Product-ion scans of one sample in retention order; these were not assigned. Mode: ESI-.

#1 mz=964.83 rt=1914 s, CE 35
very strong (over 60%): 874.67 / 955.42
strong (25 to 60%): 941.87
medium (5 to 25%): 880.94 / 936.37 / 946.21

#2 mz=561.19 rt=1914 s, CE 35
very strong (over 60%): 515.01
strong (25 to 60%): 540.69 / 543.52
medium (5 to 25%): 315.11 / 443.79 / 465.34 / 477.11 / 487.71 / 494.92 / 542.78

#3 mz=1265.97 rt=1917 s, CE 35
very strong (over 60%): 1105.94
strong (25 to 60%): 905.92
medium (5 to 25%): 1006.11

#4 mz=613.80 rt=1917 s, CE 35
very strong (over 60%): 507.13 / 541.45 / 567.71 / 568.95
strong (25 to 60%): 517.88 / 552.03 / 590.43 / 595.88 / 597.29
medium (5 to 25%): 570.73

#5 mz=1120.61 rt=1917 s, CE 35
very strong (over 60%): 887.87
strong (25 to 60%): 1073.62

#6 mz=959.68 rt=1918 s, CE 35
very strong (over 60%): 897.79 / 901.06
strong (25 to 60%): 834.76 / 950.69

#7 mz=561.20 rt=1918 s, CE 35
very strong (over 60%): 515.86 / 542.86
strong (25 to 60%): 470.64 / 487.60 / 489.09 / 514.70 / 517.21 / 528.98 / 531.87 / 537.99

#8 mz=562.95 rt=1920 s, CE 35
very strong (over 60%): 516.75 / 540.25 / 545.85
strong (25 to 60%): 346.70 / 503.93 / 519.82 / 539.53
medium (5 to 25%): 472.66 / 488.75 / 519.18

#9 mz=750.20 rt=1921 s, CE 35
very strong (over 60%): 704.20 / 741.22
strong (25 to 60%): 661.62 / 694.65 / 706.17 / 708.81 / 718.14 / 727.12 / 731.76
medium (5 to 25%): 750.45

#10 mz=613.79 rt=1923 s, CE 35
very strong (over 60%): 604.29
strong (25 to 60%): 567.93 / 591.43
medium (5 to 25%): 550.14 / 555.45 / 568.80 / 595.83 / 598.94

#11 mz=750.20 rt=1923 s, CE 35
very strong (over 60%): 665.99 / 683.83 / 703.96 / 731.94

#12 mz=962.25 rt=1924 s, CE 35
very strong (over 60%): 839.54 / 916.03
strong (25 to 60%): 876.77 / 905.39
medium (5 to 25%): 866.63 / 900.95 / 917.89 / 920.22

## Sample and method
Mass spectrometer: LTQ-FT (Thermo Fisher Scientific)
Run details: blank or medium control
Data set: Untargeted metabolome analysis of foods using LC-MS (1)
